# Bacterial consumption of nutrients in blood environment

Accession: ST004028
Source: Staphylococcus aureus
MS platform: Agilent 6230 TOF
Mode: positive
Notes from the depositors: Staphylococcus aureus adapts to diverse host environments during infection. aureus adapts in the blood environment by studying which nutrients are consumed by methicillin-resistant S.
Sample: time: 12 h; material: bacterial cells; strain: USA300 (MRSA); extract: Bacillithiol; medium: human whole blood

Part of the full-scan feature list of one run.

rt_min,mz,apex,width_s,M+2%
7.47,119.111,1.4e4,27,-
7.49,147.080,2.0e4,15,-
7.49,265.176,9.1e3,28,-
7.51,114.034,3.0e4,40,-
7.51,134.122,1.2e4,27,-
7.51,208.892,1.0e4,12,-
7.51,230.157,9.7e3,17,-
7.52,192.915,1.5e4,128,-
7.56,226.101,2.6e4,5,-
7.61,265.180,9.2e3,21,-
7.62,184.094,3.2e4,10,-
7.62,203.145,2.0e4,50,-
7.62,98.055,1.1e4,39,-
7.64,139.038,1.9e4,38,-
7.64,562.802,1.4e4,82,-
7.67,238.091,1.0e4,26,-
7.69,173.078,1.2e4,54,-
7.70,798.708,8.0e3,68,-
7.74,184.097,3.5e4,16,-
7.74,284.039,1.2e4,25,-
7.74,344.866,8.2e3,74,-
7.75,226.107,2.9e4,23,-
7.75,284.037,1.2e4,94,-
7.77,108.951,1.8e4,108,-
7.79,226.111,2.8e4,19,-
7.80,184.093,3.5e4,15,-
7.80,230.162,9.6e3,20,-
7.82,646.762,1.1e4,71,-
7.84,144.105,2.3e4,40,-
7.84,326.048,8.9e3,30,-
7.85,202.146,1.2e4,33,-
7.87,116.113,8.4e3,19,-
7.90,173.075,1.2e4,44,-
7.90,430.251,8.9e3,158,-
7.92,189.060,3.1e4,14,-
7.92,171.192,1.8e4,25,-
7.92,233.088,1.2e4,14,-
7.95,60.083,4.0e4,11,-
7.95,62.064,3.6e4,11,-
7.95,188.136,2.3e4,14,-
7.95,144.108,2.3e4,14,-
7.95,104.111,2.2e4,11,-
7.95,368.250,1.9e4,11,-
7.95,108.954,1.6e4,11,-
7.95,260.907,9.4e3,14,-
7.95,182.134,8.1e3,17,-
7.97,62.062,3.3e4,16,-
7.97,176.015,2.8e4,13,-
7.97,578.776,1.3e4,72,-
7.99,102.092,1.6e4,57,-
8.00,203.148,1.8e4,21,-
8.00,192.919,1.4e4,11,-
8.00,72.085,1.3e4,11,-
8.00,662.736,1.1e4,71,-
8.00,194.127,8.0e3,16,-
8.02,276.879,1.6e4,170,-
8.02,72.083,1.2e4,23,-
8.04,426.829,2.0e4,80,-
8.05,186.229,1.8e4,14,-
8.05,510.789,1.6e4,94,-
8.05,594.749,1.3e4,129,-
8.05,172.140,1.2e4,19,-
8.05,127.021,1.2e4,11,-
8.05,179.101,1.1e4,11,-
8.05,746.696,7.9e3,75,-
8.09,181.101,2.2e4,16,-
8.09,678.709,1.2e4,118,-
8.12,198.105,1.9e4,11,-
8.12,224.036,1.2e4,19,-
8.12,279.202,1.2e4,12,-
8.12,317.156,9.9e3,19,-
8.14,176.135,4.1e4,36,-
8.14,112.055,1.8e4,22,-
8.14,159.047,1.5e4,24,-
8.15,247.245,4.9e4,19,-
8.15,119.101,3.9e4,11,-
8.15,277.219,1.5e4,18,-
8.15,762.669,8.8e3,104,-
8.17,191.180,3.5e4,20,-
8.17,240.009,2.0e4,18,-
8.17,263.202,2.0e4,17,-
8.19,263.204,2.0e4,13,-
8.24,358.842,3.3e4,159,-
8.25,442.804,2.4e4,114,-
8.29,612.721,8.4e3,99,-
8.29,214.091,8.2e3,34,-
8.34,198.097,2.1e4,24,-
8.34,610.723,1.6e4,95,-
8.35,526.765,2.0e4,105,-
8.37,360.841,1.1e4,139,-
8.39,184.080,5.2e4,37,-
8.39,292.853,2.7e4,88,-
8.39,444.802,9.8e3,114,-
8.39,429.299,8.9e3,20,-
8.39,696.682,8.7e3,95,-
8.40,374.817,3.5e4,88,-
8.40,163.956,1.7e4,109,-
8.42,626.697,1.2e4,74,-
8.42,778.642,1.1e4,87,-
8.42,528.762,1.0e4,107,-
